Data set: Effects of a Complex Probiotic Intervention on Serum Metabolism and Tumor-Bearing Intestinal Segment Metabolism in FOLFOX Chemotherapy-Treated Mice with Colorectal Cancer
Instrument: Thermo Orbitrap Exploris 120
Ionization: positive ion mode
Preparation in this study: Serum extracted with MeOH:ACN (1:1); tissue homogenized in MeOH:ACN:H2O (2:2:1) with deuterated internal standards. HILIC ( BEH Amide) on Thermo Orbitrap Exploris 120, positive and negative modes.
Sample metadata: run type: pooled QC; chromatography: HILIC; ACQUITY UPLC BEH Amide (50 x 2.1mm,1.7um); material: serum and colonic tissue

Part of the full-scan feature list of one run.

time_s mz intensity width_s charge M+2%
22 88.050 4.4e5 3 - -
22 617.343 4.1e5 3 - -
22 120.080 3.5e5 4 - -
22 137.046 2.7e5 3 - -
23 281.196 2.8e6 5 - -
23 316.223 2.4e6 5 1 -
23 255.065 2.3e6 3 - -
23 285.075 2.0e6 3 - -
23 114.066 1.9e6 5 - -
23 231.058 1.5e6 5 - -
23 245.136 1.4e6 5 - -
23 326.305 1.2e6 3 - -
23 349.273 1.1e6 4 - -
23 72.081 1.0e6 5 - -
23 324.289 1.0e6 3 - -
23 298.222 9.9e5 8 - -
23 321.242 9.1e5 4 - -
23 247.053 9.0e5 7 - -
23 246.069 9.0e5 5 - -
23 348.290 8.9e5 3 - -
23 137.071 7.0e5 4 - -
23 303.178 6.8e5 4 - -
23 341.209 6.5e5 4 - -
23 140.037 5.6e5 3 - -
23 118.086 5.3e5 15 - -
23 168.065 5.0e5 5 - -
23 146.060 4.9e5 3 - -
23 381.312 4.9e5 3 - -
23 261.110 4.7e5 5 - -
23 99.055 4.3e5 4 - -
23 90.091 3.3e5 4 - -
23 233.129 3.4e6 3 1 -
23 83.060 3.4e6 7 - -
23 125.071 3.2e6 3 - -
23 235.111 2.3e6 3 - -
23 346.233 1.9e6 3 - -
23 116.070 1.5e6 5 - -
23 265.064 1.4e6 3 - -
23 288.192 1.3e6 5 - -
23 252.157 1.3e6 3 - -
23 158.060 1.3e6 4 - -
23 347.229 1.2e6 2 - -
23 342.249 1.2e6 5 - -
23 308.160 1.2e6 3 - -
23 204.065 1.1e6 6 - -
23 114.091 1.1e6 3 - -
23 428.285 1.0e6 3 - -
23 472.311 9.6e5 3 - -
23 129.102 9.1e5 5 - -
23 276.134 8.1e5 3 - -
23 205.060 7.2e5 7 - -
23 261.069 7.0e5 3 - -
23 319.226 6.2e5 7 - -
23 174.078 6.1e5 3 - -
23 187.144 5.9e5 5 - -
23 268.130 5.7e5 3 - -
23 174.055 5.6e5 7 - -
23 179.128 5.6e5 4 - -
23 334.179 5.3e5 3 - -
23 157.076 5.1e5 9 - -
23 177.066 5.0e5 4 - -
23 320.163 4.9e5 5 - -
24 209.138 3.6e6 3 - -
24 243.170 3.5e6 3 - -
24 445.233 3.2e6 3 - -
24 267.180 2.9e6 3 - -
24 303.232 1.7e6 3 - -
24 231.120 1.3e6 3 - -
24 229.154 8.0e5 3 - -
24 162.055 8.0e5 7 - -
24 234.098 7.6e5 3 - -
24 289.162 7.6e5 3 - -
24 254.196 6.6e5 3 - -
24 215.139 5.5e5 3 - -
24 295.227 4.2e5 5 - -
24 386.274 3.9e5 6 - -
25 302.305 3.5e6 2 - -
25 332.218 2.6e6 3 - -
25 577.519 2.3e6 2 - -
25 792.576 2.1e6 2 1 -
25 372.293 1.9e6 3 - -
25 251.106 1.8e6 3 - -
25 435.287 1.7e6 2 - -
25 385.212 1.7e6 3 - -
25 441.202 1.6e6 2 - -
25 192.159 1.5e6 4 - -
25 788.543 1.3e6 4 - -
25 279.231 1.1e6 2 - -
25 328.233 1.1e6 3 - -
25 182.081 8.9e5 4 - -
25 382.294 6.6e5 3 - -
25 270.191 6.4e5 4 - -
25 347.258 5.1e5 3 - -
25 345.242 2.9e5 5 - -
25 150.055 1.8e6 3 - -
25 749.532 1.1e6 3 - -
25 288.289 1.0e6 3 - -
25 74.060 7.6e5 6 - -
25 294.145 7.6e5 5 - -
25 360.254 7.4e5 3 - -
25 343.226 5.9e5 6 - -
25 383.219 5.1e5 3 - -
25 165.102 5.0e5 5 - -
25 91.054 4.6e5 5 - -
25 467.277 4.6e5 6 - -
25 526.431 3.1e5 15 - -
26 205.118 3.1e6 4 - -
26 796.583 1.3e6 3 - -
26 89.071 1.2e6 3 - -
26 263.200 9.4e5 3 - -
26 778.573 8.2e5 2 - -
26 256.264 7.1e5 4 - -
26 362.326 6.2e5 3 - -
26 359.219 5.1e5 3 - -
26 301.216 3.5e5 9 - -
26 482.405 2.5e5 13 - -
27 233.078 3.3e6 3 - -
27 246.242 2.7e6 3 - -
27 314.207 2.5e6 4 1 -
27 301.119 2.4e6 5 - -
27 768.552 1.8e6 5 1 -
27 149.074 1.8e6 5 - -
27 286.310 1.5e6 3 - -
27 700.571 1.5e6 2 - -
27 212.149 1.4e6 4 - -
27 214.180 9.3e5 3 - -
27 439.319 6.2e5 3 - -
27 394.259 4.9e5 3 - -
27 206.066 4.1e5 7 - -
27 395.108 4.0e5 4 - -
27 88.050 3.3e5 7 - -
27 363.082 3.5e6 4 1 -
27 283.128 2.9e6 3 - -
27 173.078 2.4e6 3 - -
27 277.104 2.3e6 3 - -
27 124.052 2.1e6 3 - -
27 279.137 2.0e6 4 - -
27 168.123 1.1e6 3 - -
27 482.360 1.1e6 6 1 -
27 744.553 9.8e5 4 1 -
27 459.284 8.2e5 3 - -
27 317.093 7.8e5 3 - -
27 334.143 7.7e5 3 - -
27 218.092 7.4e5 6 - -
27 89.060 6.8e5 3 - -
27 537.260 6.5e5 3 - -
27 422.290 5.9e5 7 - -
27 373.244 5.3e5 5 - -
27 368.352 5.1e5 5 - -
27 325.216 5.0e5 7 - -
27 313.237 4.4e5 7 - -
27 427.299 3.1e5 4 - -
27 747.572 3.0e5 3 - -
28 256.175 3.2e6 4 1 -
28 284.206 3.0e6 3 1 -
28 411.287 2.5e6 4 1 -
28 279.097 2.1e6 3 - -
28 321.131 1.4e6 3 - -
28 318.148 9.7e5 5 - -
28 102.055 8.3e5 4 - -
28 533.335 6.8e5 3 - -
28 337.104 6.6e5 3 - -
28 342.336 6.2e5 5 - -
28 299.149 4.3e5 3 - -
28 433.269 4.1e5 4 - -
28 81.045 2.8e5 11 - -
28 548.364 2.6e5 3 - -
28 278.116 2.5e5 3 - -
29 131.118 1.6e6 4 - -
29 328.321 1.3e6 4 1 -
29 86.096 9.9e5 6 - -
29 290.171 9.3e5 6 - -
29 349.208 7.7e5 4 - -
29 305.157 7.5e5 3 - -
29 149.071 6.2e5 11 - -
29 286.140 4.5e5 3 - -
29 337.237 4.0e5 11 - -
29 310.310 3.6e5 4 - -
29 290.269 2.9e6 3 1 -
29 235.107 2.7e6 3 - -
29 246.152 2.4e6 4 1 -
29 218.211 1.7e6 4 - -
29 130.086 1.5e6 4 - -
29 235.128 1.3e6 3 - -
29 513.317 1.1e6 3 1 -
29 375.214 1.0e6 6 - -
29 171.149 8.8e5 15 - -
29 391.188 8.0e5 5 1 -
29 456.345 7.4e5 4 - -
29 304.150 6.5e5 4 - -
29 280.165 5.9e5 3 - -
29 323.069 5.2e5 3 - -
29 272.233 4.6e5 3 - -
29 206.138 4.4e5 3 - -
29 214.155 4.3e5 3 - -
29 244.136 3.4e5 3 - -
29 156.102 2.9e5 3 - -
29 299.200 2.7e5 7 - -
29 359.230 2.5e5 4 - -
30 274.176 3.0e6 5 1 -
